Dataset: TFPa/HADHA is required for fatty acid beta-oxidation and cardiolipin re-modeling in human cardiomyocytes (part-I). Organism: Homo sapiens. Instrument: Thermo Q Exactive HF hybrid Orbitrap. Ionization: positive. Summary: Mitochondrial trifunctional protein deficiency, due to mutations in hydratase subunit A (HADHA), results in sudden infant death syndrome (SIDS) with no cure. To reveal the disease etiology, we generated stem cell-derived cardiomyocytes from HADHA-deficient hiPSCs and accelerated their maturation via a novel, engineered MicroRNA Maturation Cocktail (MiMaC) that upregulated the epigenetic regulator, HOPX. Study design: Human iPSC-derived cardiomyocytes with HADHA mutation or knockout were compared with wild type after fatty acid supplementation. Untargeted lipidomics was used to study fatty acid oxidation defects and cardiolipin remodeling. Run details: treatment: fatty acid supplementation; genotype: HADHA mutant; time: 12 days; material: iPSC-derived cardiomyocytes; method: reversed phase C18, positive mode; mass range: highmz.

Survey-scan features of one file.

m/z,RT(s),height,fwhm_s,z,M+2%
1541.943,540,4.1e5,6,1,50
1601.906,540,2.0e5,7,1,-
1479.006,540,1.6e5,5,1,-
1599.902,540,1.6e5,6,-,-
1660.861,540,9.1e4,9,1,-
1530.946,540,8.8e4,4,1,-
1520.463,540,7.8e4,4,-,-
1591.447,540,6.8e4,3,1,-
1542.446,540,6.3e4,4,-,-
1715.814,540,6.0e4,7,-,-
1594.446,540,5.7e4,3,-,-
1776.776,540,5.0e4,9,1,-
1571.424,540,4.5e4,3,2,-
1684.879,540,4.2e4,7,-,-
1654.836,540,4.1e4,11,-,-
1590.443,540,4.1e4,3,-,-
1532.458,540,3.9e4,5,-,-
1593.447,541,6.9e4,3,-,-
1544.960,541,6.4e4,4,-,-
1535.926,541,5.8e4,6,1,-
1531.944,541,4.7e4,3,-,-
1572.424,541,4.3e4,4,-,-
1626.917,541,4.0e4,5,-,-
1595.441,541,3.7e4,2,1,-
1395.932,543,5.0e4,10,1,-
1373.951,543,4.6e4,9,1,-
1390.977,543,4.0e4,10,1,38
1443.927,547,1.7e5,5,1,-
1545.982,547,1.0e5,6,1,45
1567.962,547,7.6e4,5,1,-
1524.873,547,5.1e4,6,1,-
1421.948,547,3.5e5,7,1,-
1399.966,547,3.3e5,9,-,-
1417.996,547,2.6e5,9,-,-
1524.995,547,1.7e5,16,1,18
1465.913,547,1.5e5,7,1,56
1401.973,547,1.3e5,9,-,-
1420.005,547,3.8e4,7,1,-
1418.999,547,1.3e5,9,-,-
1523.869,547,5.8e4,5,-,-
1569.967,547,4.0e4,5,-,-
1400.970,548,2.8e5,9,-,-
1402.975,548,4.6e4,7,-,-
1479.423,549,5.0e4,5,1,-
1496.035,549,5.8e4,3,-,-
1665.799,549,4.8e4,4,1,-
1627.912,549,4.1e4,4,-,-
1494.025,549,5.0e5,8,-,-
1416.992,549,3.0e5,9,-,-
1549.885,549,2.2e5,5,1,82
1482.446,549,1.1e5,7,-,-
1470.444,549,1.0e5,5,1,-
1517.442,549,1.0e5,11,-,-
1607.841,549,9.9e4,4,1,101
1521.397,549,6.3e4,5,1,-
1485.905,549,6.1e4,4,1,-
1551.387,549,5.7e4,5,-,-
1468.429,549,5.0e4,4,2,-
1464.927,549,4.6e4,5,-,-
1478.914,549,4.5e4,2,1,-
1480.932,550,8.4e4,6,-,-
1481.437,551,1.2e5,5,2,-
1492.431,551,1.2e5,5,-,-
1651.829,551,4.6e4,4,-,-
1550.383,551,4.3e4,5,-,-
1533.398,551,3.7e4,6,-,-
1530.442,551,7.8e4,8,-,-
1543.424,551,4.6e4,2,-,-
1620.860,551,4.0e4,3,-,-
1529.929,552,5.8e4,8,-,-
1575.392,552,5.3e4,8,-,-
1621.346,552,4.5e4,4,2,-
1472.459,552,4.1e4,2,-,-
1494.444,552,2.9e5,5,1,-
1505.437,552,2.7e5,6,2,-
1519.037,552,2.0e5,10,1,36
1482.950,552,1.9e5,4,2,-
1533.907,552,1.1e5,7,2,-
1693.813,552,1.0e5,9,1,61
1691.812,552,8.5e4,8,-,-
1512.423,552,7.8e4,5,-,-
1502.427,552,7.7e4,6,-,-
1553.899,552,6.6e4,10,1,-
1491.435,552,6.0e4,4,-,-
1552.396,552,5.8e4,4,1,93
1592.368,552,5.4e4,5,-,-
1594.374,552,5.2e4,5,-,-
1514.423,552,5.0e4,4,-,-
1559.417,552,4.9e4,3,-,-
1556.415,552,4.9e4,6,-,-
1463.928,552,4.7e4,5,-,-
1522.898,552,4.7e4,3,-,-
1701.837,552,4.3e4,3,-,-
1674.836,552,4.2e4,3,-,-
1528.907,552,4.2e4,6,-,-
1587.393,552,4.1e4,1,1,-
1670.817,552,4.1e4,2,-,-
1540.894,552,3.9e4,3,-,-
1614.367,552,3.8e4,4,-,-
1488.923,552,3.7e4,5,2,-
1591.882,553,1.0e5,7,1,79
1545.412,553,7.6e4,2,1,-
1536.925,553,6.6e4,2,-,-
1502.917,553,6.3e4,3,-,-
1562.390,553,6.3e4,2,2,-
1645.876,553,5.9e4,3,-,-
1531.909,553,5.8e4,1,-,-
1510.410,553,5.5e4,2,2,-
1561.909,553,5.4e4,2,-,-
1678.843,553,4.6e4,7,-,-
1545.053,553,4.5e4,2,1,-
1652.835,553,4.3e4,8,1,-
1582.887,553,3.7e4,6,-,-
1644.353,553,3.6e4,3,1,-
1751.770,553,5.8e4,9,1,-
1664.332,553,5.3e4,7,-,-
1649.825,553,3.9e4,4,1,-
1629.845,553,3.8e4,5,1,-
1547.421,553,2.1e5,7,1,-
1511.924,553,2.0e5,6,1,55
1504.932,553,2.0e5,6,-,-
1576.399,553,1.5e5,6,1,-
1539.096,553,9.3e4,5,1,52
1635.358,553,8.5e4,5,2,-
1469.232,553,8.4e4,5,1,-
1565.403,553,8.4e4,7,2,-
1569.876,553,8.3e4,6,1,90
1523.414,553,7.2e4,5,1,62
1447.026,553,7.2e4,5,-,-
1579.410,553,6.6e4,7,2,-
1553.114,553,6.5e4,5,-,-
1593.372,553,6.2e4,4,2,-
1622.850,553,5.9e4,4,-,-
1573.394,553,5.5e4,5,-,-
1454.097,553,5.2e4,5,-,-
1474.189,553,4.9e4,6,-,-
1652.333,553,4.7e4,3,-,-
1640.863,553,4.4e4,7,-,-
1707.815,553,3.9e4,2,-,-
1528.018,553,3.7e4,2,-,-
1518.442,554,5.0e5,5,2,-
1575.899,554,4.3e5,8,1,97
1506.947,554,3.9e5,5,2,-
1489.944,554,1.8e5,5,1,-
1633.856,554,1.5e5,9,1,-
1514.934,554,1.3e5,5,-,-
1493.440,554,1.2e5,9,-,-
1590.900,554,1.0e5,9,-,-
1452.202,554,9.0e4,5,1,-
1585.918,554,8.9e4,7,-,-
1616.898,554,7.6e4,9,-,-
1607.382,554,7.6e4,5,1,-
1612.863,554,7.1e4,3,1,-
1580.906,554,7.0e4,7,1,-
1503.433,554,6.7e4,4,2,-
1526.915,554,6.3e4,5,-,-
1602.373,554,6.3e4,2,-,-
1665.835,554,5.9e4,4,-,-
1643.882,554,5.1e4,10,1,-
1634.358,554,5.1e4,6,-,-
1581.375,554,5.0e4,3,1,-
1513.423,554,4.6e4,6,2,-
1647.860,554,4.5e4,4,-,-
1567.412,554,4.4e4,5,-,-
1660.329,554,4.3e4,2,-,-
1537.417,554,4.3e4,3,-,-
1722.828,554,3.9e4,8,-,-
1662.330,554,3.8e4,2,-,-
1584.389,554,3.8e4,1,1,-
1596.892,554,6.9e4,6,-,-
1544.413,554,6.7e4,6,2,-
1675.833,554,5.5e4,1,-,-
1583.882,554,4.5e4,6,-,-
1703.833,554,3.9e4,2,-,-
1548.922,554,1.4e5,6,-,-
1504.442,554,1.3e5,5,-,-
1594.877,554,7.8e4,8,-,-
1485.971,554,6.3e4,5,2,-
1475.191,554,5.0e4,4,-,-
1699.821,554,4.6e4,1,-,-
1555.407,554,4.6e4,6,-,-
1568.884,554,4.4e4,3,-,-
1627.832,554,4.1e4,3,-,-
1677.341,554,3.8e4,6,-,-
1578.407,554,1.0e5,6,-,-
1527.904,554,5.8e4,7,-,-
1554.115,554,5.7e4,5,-,-
1511.415,554,4.8e4,6,-,-
1665.336,554,4.2e4,6,1,-
1515.434,554,1.3e5,5,1,-
1606.879,554,9.4e4,8,-,-
1485.468,554,8.4e4,5,-,-
1586.398,554,4.1e4,5,-,-
1547.920,555,2.3e5,6,-,-
1602.406,555,4.1e4,8,-,-
1624.861,555,3.8e4,7,-,-
1614.867,555,4.2e4,5,-,-
1587.398,555,4.8e4,6,-,-
1595.380,555,4.2e4,4,2,-
1655.844,555,3.8e4,11,-,-
